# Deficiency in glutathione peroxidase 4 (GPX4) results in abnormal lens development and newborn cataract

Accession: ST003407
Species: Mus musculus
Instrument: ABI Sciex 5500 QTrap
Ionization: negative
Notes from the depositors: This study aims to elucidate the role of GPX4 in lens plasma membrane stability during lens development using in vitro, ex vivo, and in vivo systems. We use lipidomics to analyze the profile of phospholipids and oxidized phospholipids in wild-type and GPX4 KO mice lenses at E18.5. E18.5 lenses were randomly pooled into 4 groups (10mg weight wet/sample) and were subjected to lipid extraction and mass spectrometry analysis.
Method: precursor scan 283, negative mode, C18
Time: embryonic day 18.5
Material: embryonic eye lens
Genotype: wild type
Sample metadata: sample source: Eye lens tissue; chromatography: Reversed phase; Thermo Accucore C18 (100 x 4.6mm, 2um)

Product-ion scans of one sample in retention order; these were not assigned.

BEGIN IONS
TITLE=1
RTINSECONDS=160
426.6 100
END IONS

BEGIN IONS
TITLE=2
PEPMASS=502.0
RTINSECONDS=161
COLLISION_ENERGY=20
502.0 100
484.0 7
482.0 17
463.9 5
461.9 12
441.9 12
437.9 11
421.9 19
415.9 5
414.0 8
404.0 6
383.8 6
381.9 5
377.9 16
374.1 7
358.0 24
348.0 10
343.1 8
342.0 5
337.9 38
332.1 10
330.0 5
329.2 13
318.0 20
316.0 6
298.0 29
287.1 6
247.1 6
224.9 9
223.0 7
183.0 9
181.0 7
175.1 6
172.1 17
117.0 11
113.1 4
END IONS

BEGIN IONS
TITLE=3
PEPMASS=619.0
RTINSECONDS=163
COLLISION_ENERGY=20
618.9 100
600.8 22
598.9 51
578.9 28
558.9 46
538.9 37
498.9 19
494.9 32
474.9 39
456.9 20
454.9 50
450.9 19
444.9 27
443.0 39
438.9 28
434.9 81
419.0 20
417.0 49
414.9 50
410.9 25
397.0 22
395.0 24
390.9 28
388.9 24
385.0 22
382.9 37
374.9 26
368.9 23
349.0 21
339.0 23
336.9 22
328.9 29
324.9 20
323.0 40
315.0 22
311.1 26
END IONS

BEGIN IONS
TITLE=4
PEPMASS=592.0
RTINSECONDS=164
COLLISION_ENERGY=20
591.9 100
573.8 9
551.9 16
531.8 23
527.8 34
511.9 12
508.0 29
490.0 10
471.9 15
452.0 15
447.9 15
445.9 20
420.9 10
403.9 28
400.0 11
399.0 15
384.0 34
368.0 10
360.0 11
356.9 9
347.9 11
340.0 11
337.9 9
320.0 9
318.0 14
315.0 32
310.0 15
304.0 22
300.1 15
299.0 16
295.0 12
267.0 14
255.1 15
253.2 15
184.9 11
172.1 17
END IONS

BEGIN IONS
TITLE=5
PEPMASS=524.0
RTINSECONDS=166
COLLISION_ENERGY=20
523.9 100
505.7 15
503.9 26
476.0 18
463.8 14
459.9 17
443.9 50
423.9 8
417.9 17
416.9 9
415.9 12
413.9 20
404.0 27
399.9 27
383.9 6
379.9 79
360.0 27
357.0 15
350.9 15
337.9 20
330.0 14
314.0 12
311.9 27
307.0 23
300.0 32
283.1 15
269.0 6
267.0 12
247.2 11
247.0 36
227.1 67
221.0 8
219.0 6
217.1 14
205.0 53
179.3 9
END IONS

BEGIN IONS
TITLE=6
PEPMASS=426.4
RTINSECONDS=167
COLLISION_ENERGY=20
426.0 34
408.9 19
406.9 100
398.9 8
386.9 53
382.0 7
378.9 10
367.0 43
364.2 10
362.9 12
360.9 11
359.0 9
354.9 21
352.8 26
347.0 42
345.9 9
343.0 29
341.0 12
339.0 9
327.0 14
323.0 31
321.0 15
319.0 16
311.0 15
307.1 19
303.0 43
301.0 23
283.0 11
263.0 13
257.0 16
253.0 12
239.0 10
235.0 11
229.0 11
215.1 9
209.1 9
END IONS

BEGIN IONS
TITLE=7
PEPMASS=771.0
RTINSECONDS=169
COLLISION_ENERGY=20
770.8 100
751.0 32
750.8 34
646.8 30
626.8 18
587.0 34
584.9 18
573.0 19
568.9 18
566.9 54
562.9 21
546.9 45
543.0 34
527.0 75
520.9 21
516.9 24
508.9 19
506.9 19
502.9 20
492.9 46
486.9 20
484.9 19
480.9 22
458.9 20
454.8 26
435.0 24
433.0 41
431.0 19
427.0 18
418.9 20
415.0 38
411.0 24
387.1 34
359.0 30
355.9 38
325.0 20
END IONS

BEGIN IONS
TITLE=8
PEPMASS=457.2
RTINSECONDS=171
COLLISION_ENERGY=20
456.9 100
438.9 5
436.9 28
416.9 32
409.0 11
396.9 40
390.9 5
378.9 5
376.9 35
373.0 6
369.0 5
356.9 14
352.9 20
348.9 6
342.9 6
340.9 5
337.0 14
334.9 5
333.0 21
331.0 9
329.0 5
327.0 5
325.0 11
319.0 5
317.0 14
313.0 28
311.1 6
309.1 4
306.9 12
305.0 11
301.0 9
291.1 4
281.0 6
266.9 8
265.0 4
244.9 4
END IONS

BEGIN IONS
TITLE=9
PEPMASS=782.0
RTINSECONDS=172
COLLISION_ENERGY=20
781.9 92
761.9 41
745.7 39
744.6 29
701.8 100
681.8 33
677.9 31
663.8 27
661.9 41
642.4 37
638.1 59
633.8 31
621.9 75
597.9 80
596.0 43
592.9 51
545.9 35
509.9 37
506.9 27
500.0 29
489.9 29
487.9 35
481.0 33
465.0 45
460.0 37
445.0 53
440.0 33
432.0 43
418.0 37
400.9 41
366.0 59
362.0 33
356.9 31
325.1 29
317.2 61
304.0 43
END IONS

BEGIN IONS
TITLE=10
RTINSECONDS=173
543.0 100
496.4 50
END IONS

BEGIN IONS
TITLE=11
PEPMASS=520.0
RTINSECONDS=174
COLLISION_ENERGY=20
519.9 100
501.9 12
499.9 18
483.8 11
479.9 12
476.1 6
474.2 7
459.8 13
455.9 5
439.9 17
439.1 6
436.1 6
433.8 6
432.0 14
420.0 10
415.9 9
395.9 14
376.0 16
363.9 7
358.0 22
356.0 16
353.9 9
347.0 5
346.1 9
335.9 10
327.9 12
322.0 7
319.1 6
312.0 9
308.0 5
306.0 4
281.0 6
243.0 5
235.1 12
197.1 4
171.0 13
END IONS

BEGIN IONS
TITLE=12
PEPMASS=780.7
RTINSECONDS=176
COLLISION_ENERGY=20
780.9 100
762.9 99
742.9 35
740.8 52
700.9 36
680.8 40
636.8 35
620.8 44
598.9 42
596.9 36
592.8 35
576.9 55
556.9 71
552.8 40
537.0 47
524.9 62
517.0 44
500.9 35
490.9 45
480.9 34
460.9 44
458.9 35
456.9 39
454.9 37
445.0 46
440.9 48
438.9 55
435.0 64
426.9 37
392.9 36
390.9 35
386.9 55
358.9 38
349.0 49
336.9 40
317.0 45
END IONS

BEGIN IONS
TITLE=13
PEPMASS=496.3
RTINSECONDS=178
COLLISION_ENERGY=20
496.3 63
476.9 51
475.9 30
456.8 23
456.0 33
439.8 33
436.9 37
418.9 33
415.9 49
410.9 40
396.9 28
377.0 54
372.9 42
355.9 30
353.0 70
352.0 28
349.9 23
348.9 35
334.9 26
333.9 26
332.9 100
332.0 37
331.0 37
328.9 47
325.0 65
315.0 28
313.9 26
312.1 28
309.0 28
306.9 30
249.1 42
231.0 33
221.0 42
219.0 56
199.1 91
193.0 28
END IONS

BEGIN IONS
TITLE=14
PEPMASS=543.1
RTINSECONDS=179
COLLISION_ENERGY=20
542.9 100
522.9 35
502.9 22
482.9 24
462.9 30
461.0 11
454.9 22
444.9 11
442.9 26
438.9 39
424.9 10
422.9 17
419.0 23
408.9 11
402.9 16
398.9 22
397.0 18
380.9 13
379.0 17
374.9 15
373.0 20
362.9 11
359.0 34
355.0 14
351.0 10
347.0 16
339.0 10
337.0 11
335.2 17
335.0 16
330.9 27
323.0 11
319.0 15
309.0 39
307.1 15
299.0 12
END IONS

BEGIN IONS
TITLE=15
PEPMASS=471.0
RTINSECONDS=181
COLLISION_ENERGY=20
470.9 100
452.9 4
450.9 31
432.9 5
431.5 4
430.9 42
412.9 6
410.9 28
407.0 7
390.9 31
386.9 16
370.9 19
367.0 9
362.9 4
361.0 5
357.0 4
351.0 11
347.0 20
344.9 10
343.0 20
327.0 21
325.0 15
323.5 4
319.7 8
319.0 5
317.1 10
313.0 4
310.9 8
307.4 4
306.9 18
305.6 5
305.0 7
303.1 12
300.9 8
267.0 5
113.1 7
END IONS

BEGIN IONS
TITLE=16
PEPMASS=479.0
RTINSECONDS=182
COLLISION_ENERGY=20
479.4 4
478.9 100
460.7 13
458.9 25
440.9 11
438.9 8
434.9 4
430.9 4
418.9 18
415.0 4
410.9 6
399.0 16
378.9 11
377.0 5
373.0 10
361.0 4
359.2 5
359.0 13
355.0 24
353.0 5
351.0 4
342.9 5
337.0 9
335.0 18
331.1 13
328.9 14
327.0 4
317.0 5
315.0 14
313.0 14
311.0 12
275.0 5
265.1 4
254.2 5
193.0 4
163.0 4
END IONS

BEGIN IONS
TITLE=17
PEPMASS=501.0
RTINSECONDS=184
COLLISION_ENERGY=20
500.9 100
482.9 12
480.9 30
462.9 10
461.1 8
460.9 21
442.9 7
440.9 15
431.1 7
420.9 14
414.9 7
400.9 15
397.0 19
381.0 20
377.0 37
375.0 7
371.1 9
367.1 8
359.0 13
357.0 38
354.9 13
353.0 15
349.0 8
341.0 13
338.9 13
337.0 33
333.1 10
323.1 7
319.1 7
317.0 40
315.0 7
311.3 10
310.9 9
309.0 16
307.0 9
305.0 10
END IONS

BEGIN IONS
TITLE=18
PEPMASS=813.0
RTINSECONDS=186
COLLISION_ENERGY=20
812.8 100
794.9 23
792.9 70
772.9 22
752.9 48
732.9 33
712.8 33
672.9 34
668.9 36
652.8 25
625.0 37
609.0 20
588.9 25
570.9 20
564.9 37
542.9 30
531.0 23
524.9 22
496.9 34
484.9 21
482.9 23
454.9 24
450.9 23
440.9 23
437.9 32
432.9 29
403.0 20
366.9 25
364.9 27
362.9 32
354.9 32
345.0 24
331.0 32
327.0 25
315.0 20
311.0 32
END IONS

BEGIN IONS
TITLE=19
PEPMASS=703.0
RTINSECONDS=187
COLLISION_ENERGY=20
702.9 100
684.9 19
682.9 46
662.9 27
622.9 19
562.9 18
498.9 21
494.9 25
482.9 18
479.0 23
461.0 23
458.9 20
454.9 22
452.9 20
450.9 16
442.9 17
440.9 23
439.0 23
434.9 19
430.9 23
422.9 16
416.9 18
410.9 27
402.9 23
398.9 18
390.9 31
388.9 34
380.9 20
378.9 16
369.0 21
357.0 21
350.9 16
327.1 16
317.0 17
307.1 19
303.0 18
END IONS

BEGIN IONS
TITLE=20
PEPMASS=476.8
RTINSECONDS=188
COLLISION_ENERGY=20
476.9 100
458.9 8
456.9 24
436.9 13
418.9 9
417.0 26
412.8 32
408.8 8
396.9 19
392.9 26
389.0 9
376.9 7
373.0 15
370.9 5
356.9 14
355.0 8
353.0 43
349.0 12
347.0 11
337.0 6
332.9 18
330.9 12
329.0 13
323.0 7
316.9 19
313.0 37
309.0 7
305.0 13
303.2 6
301.0 7
298.9 9
297.2 7
295.1 5
292.9 12
291.1 5
209.0 5
END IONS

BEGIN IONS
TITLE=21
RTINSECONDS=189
496.0 100
END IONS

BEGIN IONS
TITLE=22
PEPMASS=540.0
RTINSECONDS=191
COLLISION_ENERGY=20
540.2 35
539.9 100
521.9 44
520.0 28
481.9 13
478.0 16
459.9 13
435.9 40
415.9 24
402.0 20
400.0 32
396.0 27
385.9 21
376.9 19
373.9 17
367.9 14
367.1 40
350.0 20
346.0 18
337.1 25
336.0 22
332.1 23
330.9 34
325.1 50
320.0 28
312.0 13
301.9 12
300.0 46
263.0 12
261.1 12
254.2 22
253.3 30
243.1 78
225.1 16
172.1 32
116.3 15
END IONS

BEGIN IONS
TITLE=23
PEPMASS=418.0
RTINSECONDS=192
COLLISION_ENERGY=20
418.0 64
398.0 12
378.0 10
358.1 8
353.9 15
338.0 25
321.8 24
313.9 4
312.0 8
306.9 4
304.2 4
303.8 13
297.9 5
269.0 4
245.0 7
181.0 100
172.0 5
END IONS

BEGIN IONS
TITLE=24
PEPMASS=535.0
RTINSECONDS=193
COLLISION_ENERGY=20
534.9 100
516.9 10
516.7 12
514.9 39
494.9 35
474.9 22
454.9 36
434.9 41
426.9 11
406.9 20
404.9 10
400.9 27
391.5 9
390.9 18
388.9 26
383.0 16
381.0 7
374.9 13
371.1 10
370.9 27
369.0 10
353.0 8
350.9 16
344.9 24
335.0 13
331.0 10
329.0 7
325.0 16
322.9 8
318.9 10
314.9 22
308.9 16
306.9 21
305.0 7
259.0 8
179.0 7
END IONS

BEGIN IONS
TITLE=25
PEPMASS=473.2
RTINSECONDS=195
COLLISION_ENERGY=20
473.2 100
472.9 26
454.9 6
452.9 8
435.0 2
432.9 9
412.9 5
408.9 3
392.9 8
388.9 2
385.0 3
373.0 6
368.9 3
366.9 2
364.9 4
354.9 2
352.9 3
351.0 2
348.9 11
344.9 3
337.0 3
335.0 2
333.0 2
331.0 2
329.0 15
327.1 4
325.0 4
315.1 3
313.0 2
309.0 7
306.9 2
303.0 2
301.0 4
299.0 9
297.1 3
145.1 3
END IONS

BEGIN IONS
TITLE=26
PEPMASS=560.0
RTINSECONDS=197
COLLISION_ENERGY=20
559.9 100
539.9 44
519.9 24
513.7 32
499.9 18
477.7 12
459.9 20
439.9 21
435.9 13
434.0 13
423.9 15
415.9 27
395.9 21
375.9 26
373.9 26
372.0 21
357.9 22
356.0 15
343.1 14
336.0 13
334.9 13
332.0 15
323.0 12
319.0 21
316.0 13
308.1 24
307.1 19
303.0 20
287.0 20
283.1 12
281.0 17
263.0 16
254.9 13
223.0 20
217.1 12
156.0 17
END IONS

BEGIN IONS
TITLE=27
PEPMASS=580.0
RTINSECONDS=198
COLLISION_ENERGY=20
579.9 68
561.8 34
540.0 24
519.9 95
509.9 58
481.9 32
479.9 21
475.0 21
459.9 47
455.9 50
436.0 32
428.0 24
420.1 39
415.0 39
413.9 61
409.9 13
396.1 24
392.0 21
387.0 21
375.9 100
372.1 16
367.9 32
358.1 21
357.9 16
352.0 13
351.0 11
344.0 32
340.0 32
327.0 37
322.9 16
313.1 16
309.1 32
261.0 53
243.0 26
227.1 11
161.0 21
END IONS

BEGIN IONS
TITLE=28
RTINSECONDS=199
457.8 100
END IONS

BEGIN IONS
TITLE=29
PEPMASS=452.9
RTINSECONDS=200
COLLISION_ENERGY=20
452.9 100
434.9 14
432.9 30
414.8 4
412.9 24
409.0 11
393.0 26
389.0 9
374.9 7
372.9 30
368.9 11
365.0 8
353.0 30
349.0 20
345.0 4
332.9 4
329.0 25
327.0 6
325.0 5
321.0 6
319.0 7
316.9 8
315.2 5
309.0 17
307.0 13
305.0 7
300.9 10
299.1 4
292.9 6
289.0 6
287.0 5
280.9 6
279.1 25
237.0 4
233.0 4
216.9 5
END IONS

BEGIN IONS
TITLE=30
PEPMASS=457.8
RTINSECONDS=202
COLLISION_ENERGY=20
457.9 100
437.9 13
417.9 23
397.9 36
393.9 5
389.8 7
377.9 11
376.0 5
370.0 11
357.9 5
353.9 13
352.0 4
343.9 10
343.0 6
337.9 14
336.1 8
333.9 6
330.1 6
328.9 5
322.0 6
320.0 6
314.0 5
310.0 9
306.0 7
301.9 5
298.0 7
290.0 4
283.2 8
270.4 4
216.1 8
208.1 4
201.1 6
193.1 3
179.0 4
167.0 5
165.0 3
END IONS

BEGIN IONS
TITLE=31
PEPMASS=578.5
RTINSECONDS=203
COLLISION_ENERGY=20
578.9 100
560.9 21
558.9 37
550.8 16
538.9 21
518.9 22
498.9 32
458.9 19
454.9 13
443.0 16
438.9 27
434.9 34
429.0 12
426.9 13
416.9 21
414.9 38
412.9 14
397.5 11
394.9 48
392.9 22
383.0 12
377.0 10
374.9 47
370.9 16
366.9 12
357.0 10
355.0 41
352.9 15
346.9 10
337.1 13
335.0 16
331.0 12
318.9 15
310.9 13
305.0 16
185.0 11
END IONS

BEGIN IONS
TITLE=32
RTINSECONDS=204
499.8 100
END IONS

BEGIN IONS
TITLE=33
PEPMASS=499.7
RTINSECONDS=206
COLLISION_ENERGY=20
499.9 69
482.0 7
481.8 11
479.9 12
464.0 7
463.8 7
459.9 12
440.0 36
435.8 35
419.9 39
413.8 15
411.9 16
392.0 10
385.9 9
375.9 15
374.0 7
360.0 22
358.0 9
356.0 30
355.0 9
339.0 11
336.2 19
336.0 15
332.0 9
330.0 13
326.2 21
325.1 17
316.0 15
311.9 7
306.1 7
303.3 9
302.1 15
262.9 18
243.0 100
185.1 14
129.0 18
END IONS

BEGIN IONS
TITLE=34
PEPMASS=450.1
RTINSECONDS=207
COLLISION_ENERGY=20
449.9 41
431.9 6
430.0 12
413.7 13
410.0 9
390.0 8
365.9 6
344.1 5
335.9 6
326.0 7
324.0 7
306.0 6
298.1 8
253.2 13
236.9 4
213.0 20
193.0 100
END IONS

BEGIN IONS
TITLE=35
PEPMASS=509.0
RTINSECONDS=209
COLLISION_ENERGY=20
508.9 100
490.7 35
489.0 16
472.9 12
469.0 15
448.9 30
428.9 15
426.0 7
409.0 15
406.9 6
404.9 9
400.9 7
398.9 10
388.9 16
384.9 12
380.9 9
376.9 18
366.9 7
365.0 24
349.0 7
345.0 23
343.0 9
341.0 13
339.0 22
336.9 13
335.1 8
325.0 14
323.0 14
321.0 15
319.0 11
317.0 9
313.1 6
307.0 7
305.0 26
300.9 7
299.0 8
END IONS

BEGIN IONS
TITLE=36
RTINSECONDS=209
522.8 100
END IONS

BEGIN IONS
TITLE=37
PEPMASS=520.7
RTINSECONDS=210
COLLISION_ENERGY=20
520.9 100
502.9 8
500.9 27
480.9 20
460.9 16
440.9 22
436.9 11
434.9 5
421.0 8
416.9 9
415.0 13
413.1 5
412.8 13
401.0 13
396.9 10
380.9 8
376.9 18
374.9 6
373.0 10
356.9 25
352.9 15
349.0 5
347.0 11
340.9 7
337.0 14
335.0 5
333.0 8
330.9 4
329.1 13
317.1 4
313.0 11
311.0 9
309.0 5
307.0 14
304.9 5
286.9 4
END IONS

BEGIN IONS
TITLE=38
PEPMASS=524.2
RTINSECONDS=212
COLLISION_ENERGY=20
523.9 100
505.9 13
503.9 25
483.9 21
443.9 16
435.9 11
425.9 19
424.0 12
402.1 12
399.9 18
398.9 9
396.0 16
380.0 12
364.0 10
359.9 15
358.0 12
356.0 10
353.8 9
352.9 9
351.0 14
340.0 8
338.9 8
338.0 18
311.0 9
283.2 10
267.0 9
249.0 11
247.0 46
245.1 10
227.0 56
225.0 33
219.1 13
205.5 8
205.0 28
199.0 9
187.0 9
END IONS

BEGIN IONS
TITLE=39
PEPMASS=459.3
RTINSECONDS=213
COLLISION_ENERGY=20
459.1 10
441.0 16
440.8 9
438.9 100
419.0 74
410.9 9
398.9 76
395.1 12
379.0 24
374.9 18
370.9 8
359.0 66
355.1 39
354.9 55
349.0 13
346.9 8
339.0 35
337.0 16
335.0 74
330.9 19
319.0 9
317.0 12
315.1 46
307.0 29
303.0 6
298.9 21
290.9 11
287.0 12
271.0 10
267.0 6
265.0 7
259.0 15
241.0 16
221.0 10
179.1 12
113.0 20
END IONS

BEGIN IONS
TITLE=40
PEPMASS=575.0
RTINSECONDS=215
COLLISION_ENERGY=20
575.4 11
574.9 100
557.0 17
554.9 34
534.9 11
514.9 33
494.9 31
474.9 17
470.9 11
456.9 11
454.9 15
434.9 10
430.9 14
426.9 14
414.9 20
411.0 27
409.0 13
406.9 11
403.0 12
398.9 13
394.9 15
390.9 18
370.9 33
365.0 23
362.9 11
353.0 10
351.0 31
347.0 20
345.0 17
342.9 10
341.0 11
330.9 15
323.0 13
317.0 10
313.0 26
311.0 16
END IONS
